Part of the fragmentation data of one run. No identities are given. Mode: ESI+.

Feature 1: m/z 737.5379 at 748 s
60.082|3
86.097|15
91.929|2
104.107|4
125.000|8
184.074|100
185.077|4
280.263|2
554.471|14
555.472|3
678.469|1
737.535|4

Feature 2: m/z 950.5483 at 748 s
71.074|2
86.097|20
98.985|2
104.107|1
125.000|13
184.074|100
185.077|6
950.542|9

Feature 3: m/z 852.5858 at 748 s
60.082|3
71.073|1
86.097|19
91.931|1
104.108|1
125.000|10
184.074|100
185.078|3
852.589|10

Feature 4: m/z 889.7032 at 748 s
67.055|1
81.071|1
86.097|18
91.930|1
95.086|1
104.107|1
125.000|9
132.905|1
184.074|100
185.077|4
629.551|5
630.557|3
758.570|14
759.575|4

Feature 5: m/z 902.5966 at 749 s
71.074|2
86.097|20
104.108|2
125.000|13
184.074|100
185.078|4
902.603|10

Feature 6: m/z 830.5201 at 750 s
60.082|4
71.074|1
86.097|20
91.930|2
104.108|1
125.000|10
184.074|100
185.077|3
830.524|9

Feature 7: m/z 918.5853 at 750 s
71.074|2
86.097|19
98.985|1
104.107|2
125.000|11
184.074|100
185.077|4
918.574|10

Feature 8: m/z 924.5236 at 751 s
71.074|2
86.097|19
98.985|1
104.108|2
125.000|11
184.074|100
185.077|6
924.525|13

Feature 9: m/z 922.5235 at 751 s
71.074|1
86.097|19
98.985|1
104.107|2
125.000|11
184.074|100
185.077|3
922.526|14

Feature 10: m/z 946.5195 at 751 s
71.074|3
81.071|1
86.097|29
98.985|2
104.107|1
125.000|12
146.982|8
184.074|100
185.077|4
653.513|7
654.518|4
887.429|3

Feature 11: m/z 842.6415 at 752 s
60.082|3
71.074|1
86.097|16
104.107|1
125.000|9
184.074|100
185.077|5
784.585|12
785.588|4

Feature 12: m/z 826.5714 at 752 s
60.082|4
71.074|1
86.097|16
104.107|2
125.000|9
184.074|100
185.077|3
826.573|11

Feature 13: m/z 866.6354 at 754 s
60.082|3
71.074|1
86.097|17
104.107|1
125.000|9
184.074|100
185.077|3
808.586|13
809.589|4

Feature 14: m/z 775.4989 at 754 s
60.082|4
67.055|3
69.071|2
81.071|4
83.086|2
86.097|17
95.086|3
104.107|2
109.102|2
125.000|11
184.074|100
185.077|6
337.275|1
407.274|5
408.278|2
703.550|2
739.524|2
775.510|4

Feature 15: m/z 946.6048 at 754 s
71.074|2
86.097|22
91.931|3
98.985|1
104.107|2
125.000|13
146.982|5
184.074|100
185.077|3
653.514|4
654.518|2
887.433|2
946.599|9

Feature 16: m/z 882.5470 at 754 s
71.074|1
71.086|1
81.071|1
86.097|21
87.100|1
95.086|1
98.985|1
104.108|2
125.000|11
184.074|100
185.077|7
186.078|1
741.460|3
742.454|1
882.535|4

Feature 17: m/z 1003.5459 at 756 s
71.074|1
86.097|23
87.100|1
91.928|4
91.934|3
98.984|3
104.107|4
125.000|13
184.074|100
185.077|7
946.597|1
984.551|3
985.553|12
986.553|5
1003.541|4

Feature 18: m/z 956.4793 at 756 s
71.074|1
86.097|23
104.108|2
125.000|16
184.074|100
185.077|6
956.486|11

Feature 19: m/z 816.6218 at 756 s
60.082|3
86.097|15
91.932|1
125.000|7
184.074|100
185.077|3
758.571|18
759.574|5

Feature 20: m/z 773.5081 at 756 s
60.082|3
67.055|2
69.070|1
71.074|1
81.071|2
86.097|18
91.934|1
95.086|2
104.107|1
109.102|1
125.000|11
184.074|100
185.077|5
198.089|1
385.272|1
405.278|3
407.275|3
408.278|1

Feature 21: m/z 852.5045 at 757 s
60.082|3
67.055|1
71.074|2
81.071|2
86.097|25
87.100|1
91.930|1
95.086|2
98.985|1
104.108|2
125.000|11
146.982|13
184.074|100
185.077|4
597.486|4
598.489|1
793.430|2
852.504|6

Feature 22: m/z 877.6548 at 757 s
71.074|1
86.097|18
104.108|1
125.000|11
184.074|100
185.077|3

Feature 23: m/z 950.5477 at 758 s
71.074|2
86.097|21
87.100|1
91.928|1
98.985|2
104.107|2
125.000|12
184.074|100
185.077|7
186.079|1
950.539|8

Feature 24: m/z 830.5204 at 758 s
60.082|4
71.074|1
86.097|18
91.933|1
104.108|1
125.000|11
184.074|100
185.077|3
830.523|10

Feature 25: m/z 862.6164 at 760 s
60.082|4
71.073|2
81.070|2
86.097|19
87.100|2
95.086|2
98.985|1
104.108|2
125.000|11
146.982|4
184.074|100
185.077|9
186.078|3
794.574|2
862.614|5

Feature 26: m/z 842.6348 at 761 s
60.082|3
71.074|1
86.097|14
91.930|1
104.107|1
125.000|8
184.074|100
185.077|4
784.586|15
785.589|5

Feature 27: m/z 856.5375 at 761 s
60.082|4
71.074|1
86.097|19
104.108|2
125.000|11
146.982|1
184.074|100
185.077|5
856.534|5

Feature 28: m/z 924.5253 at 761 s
71.074|1
86.097|22
98.985|1
104.108|2
125.000|12
146.982|1
184.074|100
185.077|6
544.341|1
924.525|11

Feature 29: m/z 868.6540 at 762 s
71.074|1
86.097|17
91.932|1
104.108|1
125.000|9
184.074|100
185.077|5
809.588|1
810.600|12
811.605|4

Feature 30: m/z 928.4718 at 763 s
71.074|2
86.097|19
91.932|1
98.985|1
104.108|2
125.000|13
184.074|100
185.077|5
928.474|11

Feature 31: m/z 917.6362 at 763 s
71.074|2
86.097|18
91.930|1
98.985|1
104.108|3
125.000|11
146.982|1
184.074|100
185.077|4
186.078|1
858.538|3
859.542|3
860.524|1
899.614|2
917.636|3

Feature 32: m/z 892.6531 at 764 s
71.074|2
86.097|17
104.108|1
125.000|10
184.074|100
185.077|4
834.603|15
835.606|5

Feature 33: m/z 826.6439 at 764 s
60.082|3
86.097|15
104.108|2
125.000|9
184.074|100
185.077|3
768.591|10
769.594|3

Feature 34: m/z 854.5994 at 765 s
60.082|3
71.074|1
86.097|19
87.100|1
98.985|1
104.108|1
125.000|11
184.074|100
185.077|4
796.588|1
854.607|8

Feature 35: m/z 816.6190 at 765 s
60.082|3
67.055|2
69.071|3
71.073|2
81.071|2
83.086|3
86.097|21
91.054|2
95.086|2
97.102|2
125.000|8
146.982|6
184.074|100
185.077|4
361.274|6
757.523|2
758.571|12
759.571|4

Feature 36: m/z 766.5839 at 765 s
57.071|2
60.082|4
67.055|3
71.086|2
81.071|3
83.086|1
86.097|17
91.055|2
93.071|2
95.086|3
109.102|1
125.000|10
184.074|100
185.077|3
337.274|8
625.520|8
626.522|2
766.575|9

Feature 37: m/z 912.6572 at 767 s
71.074|1
86.097|16
104.108|1
125.000|9
184.074|100
185.077|3
854.604|18
855.608|7

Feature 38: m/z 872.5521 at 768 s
67.055|2
71.074|2
86.097|44
91.930|8
125.000|13
139.016|2
146.982|5
162.956|7
184.074|100
185.077|12
186.078|5
198.090|15
199.093|2
654.579|12
813.476|10
813.613|4
814.476|3
872.555|22

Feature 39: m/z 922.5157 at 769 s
71.074|1
86.097|21
91.929|1
104.107|2
125.000|12
184.074|100
185.077|7
834.599|2
922.525|9

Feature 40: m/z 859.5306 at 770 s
60.082|4
71.074|2
86.097|21
87.100|2
91.932|2
104.107|1
125.000|10
146.982|3
184.074|100
185.077|9
186.078|3

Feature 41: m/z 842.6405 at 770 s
60.082|3
71.074|1
86.097|17
91.930|1
104.107|1
125.000|9
146.982|2
184.074|100
185.077|4
784.586|12
785.589|5

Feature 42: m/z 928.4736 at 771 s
71.074|2
86.097|22
87.100|1
91.932|1
98.984|1
104.107|2
125.000|11
184.074|100
185.077|6
928.472|12

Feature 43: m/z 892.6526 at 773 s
71.074|2
86.097|18
91.932|1
104.107|1
125.000|9
132.905|1
184.074|100
185.077|4
760.587|2
761.587|2
834.601|14
835.603|5

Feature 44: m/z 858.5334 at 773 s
60.082|3
71.073|1
86.097|22
87.100|2
98.985|1
104.108|2
125.000|11
146.982|2
184.074|100
185.077|9
186.078|3
858.537|6

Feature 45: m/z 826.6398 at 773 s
60.082|4
71.074|1
86.097|20
87.100|1
104.108|2
125.000|10
139.016|2
184.074|100
185.077|5
198.089|7
199.092|1
768.588|5
769.595|2

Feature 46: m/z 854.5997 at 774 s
60.082|3
71.073|1
86.097|17
91.931|2
104.107|1
125.000|10
184.074|100
185.077|3
854.605|13

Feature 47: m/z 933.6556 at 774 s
71.073|1
86.097|18
87.100|1
91.930|2
98.985|2
104.108|2
125.000|11
184.074|100
185.077|7
933.653|5

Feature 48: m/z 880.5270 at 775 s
71.074|2
86.097|23
104.107|2
125.000|12
146.982|2
184.074|100
185.077|5

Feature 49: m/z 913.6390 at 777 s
86.097|17
104.107|3
125.000|11
184.074|100
185.077|4
694.591|2
730.567|3
855.603|2
913.632|9

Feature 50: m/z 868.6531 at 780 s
71.073|1
86.097|15
91.932|2
104.107|2
125.000|8
184.074|100
185.077|3
810.601|15
811.606|6

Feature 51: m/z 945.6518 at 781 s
71.074|1
86.097|17
91.931|2
98.985|1
104.108|1
125.000|11
146.982|1
184.074|100
185.077|3
945.663|8

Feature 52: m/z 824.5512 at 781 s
60.082|4
71.074|4
86.097|31
91.928|2
125.000|11
139.016|4
162.956|11
184.074|100
185.078|5
198.089|15
236.150|3
765.484|5
765.640|3
766.643|2
824.552|15

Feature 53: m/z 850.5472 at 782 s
60.082|2
67.055|2
71.074|2
81.071|2
83.086|1
86.097|28
95.086|2
104.108|2
125.000|8
146.982|22
184.074|100
185.077|9
198.089|6
444.823|1
599.500|5
723.491|2
782.568|17
783.573|5

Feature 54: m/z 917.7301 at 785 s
71.074|1
86.097|18
91.928|2
104.108|3
125.000|10
132.905|3
184.074|100
185.077|3
627.532|1
786.601|15
787.604|4
860.573|1
899.620|3
900.617|1

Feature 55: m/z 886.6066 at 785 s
71.074|1
86.097|21
104.108|5
125.000|10
146.982|1
184.074|100
185.077|5
786.599|2
886.607|5

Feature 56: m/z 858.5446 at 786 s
60.082|3
71.074|1
86.097|21
104.108|1
125.000|10
146.982|3
184.074|100
185.077|4
675.531|1
858.557|8

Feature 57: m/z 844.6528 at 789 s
60.082|3
71.074|1
86.097|15
91.929|1
104.108|1
125.000|8
184.074|100
185.077|3
786.602|16
787.605|5

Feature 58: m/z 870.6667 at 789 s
71.074|1
84.912|3
86.097|17
104.108|1
125.000|9
184.074|100
185.077|5
811.602|2
812.616|15
813.621|5

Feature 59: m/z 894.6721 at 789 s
71.074|1
86.097|18
104.108|2
125.000|9
184.074|100
185.077|3
836.616|14
837.621|6

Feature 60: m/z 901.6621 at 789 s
71.074|5
86.097|45
104.107|5
125.000|8
146.982|27
184.074|100
185.076|5
651.526|8
682.613|55
683.617|18
718.576|5
786.597|6
832.583|5
833.582|5
834.600|23
842.581|13
843.581|4
901.656|39

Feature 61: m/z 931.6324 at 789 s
71.074|2
86.097|20
91.931|4
104.108|4
125.000|11
184.074|100
185.077|2
913.626|3
931.642|4

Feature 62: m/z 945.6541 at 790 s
71.074|1
86.097|18
98.985|1
104.108|2
125.000|12
146.982|1
184.074|100
185.077|3
945.661|6

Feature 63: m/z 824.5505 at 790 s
58.066|2
60.082|4
71.074|3
86.097|26
87.100|2
88.113|2
125.000|12
162.956|5
184.074|100
185.077|8
186.078|2
236.149|9
237.153|3
500.395|2
501.398|4
765.484|3
765.642|9
766.646|5

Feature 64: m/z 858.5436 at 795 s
60.082|4
71.074|1
86.097|19
91.932|1
104.107|2
125.000|10
146.982|3
184.074|100
185.077|3
675.533|1

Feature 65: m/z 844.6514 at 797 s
59.061|1
60.082|3
71.074|1
86.097|14
91.933|1
104.107|1
125.000|8
184.074|100
185.077|3
786.601|15
787.604|5

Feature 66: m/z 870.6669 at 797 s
71.074|1
86.097|15
91.931|1
125.000|9
184.074|100
185.077|3
812.617|17
813.620|7

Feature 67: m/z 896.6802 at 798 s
71.074|1
84.912|2
86.097|19
87.100|1
91.929|1
104.108|2
125.000|9
184.074|100
185.077|6
837.615|2
838.631|11
839.633|4
896.674|2

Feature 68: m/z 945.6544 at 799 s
71.074|2
81.071|1
86.097|19
91.930|2
95.086|1
98.985|1
125.000|12
146.982|3
184.074|100
185.078|3
264.269|3
809.585|2
813.619|1
945.662|7

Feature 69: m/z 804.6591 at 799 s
59.061|3
60.082|2
69.070|1
81.070|1
86.097|18
91.933|2
95.086|2
102.128|2
104.107|2
125.000|7
146.982|3
184.074|100
185.077|6
186.078|1
349.235|2
746.607|13
747.611|4
769.555|1

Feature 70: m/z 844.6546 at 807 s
59.061|3
60.082|3
71.074|1
86.097|16
91.930|2
104.108|1
125.000|8
146.982|1
184.074|100
185.077|3
387.292|2
786.602|15
787.603|5

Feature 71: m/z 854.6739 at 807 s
60.082|3
71.074|1
86.097|17
91.929|2
104.108|2
125.000|9
184.074|100
185.077|4
796.621|13
797.627|4

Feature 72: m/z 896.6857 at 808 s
71.074|1
81.070|1
86.097|17
104.108|2
125.000|9
146.982|1
184.074|100
185.077|4
838.633|15
839.637|6
896.674|2

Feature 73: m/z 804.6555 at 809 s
59.061|4
60.082|4
71.074|2
86.097|21
91.931|3
95.086|2
104.107|2
125.000|8
139.016|5
146.982|2
184.074|100
185.077|4
198.089|21
199.092|4
349.235|4
746.607|15
747.611|4
804.646|2

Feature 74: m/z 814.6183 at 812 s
60.082|4
71.074|1
86.097|19
87.100|2
98.985|1
104.107|1
125.000|10
184.074|100
185.077|13
186.078|4
814.630|5

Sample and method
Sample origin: Homo sapiens
Mass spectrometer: Q-Exactive
Preparation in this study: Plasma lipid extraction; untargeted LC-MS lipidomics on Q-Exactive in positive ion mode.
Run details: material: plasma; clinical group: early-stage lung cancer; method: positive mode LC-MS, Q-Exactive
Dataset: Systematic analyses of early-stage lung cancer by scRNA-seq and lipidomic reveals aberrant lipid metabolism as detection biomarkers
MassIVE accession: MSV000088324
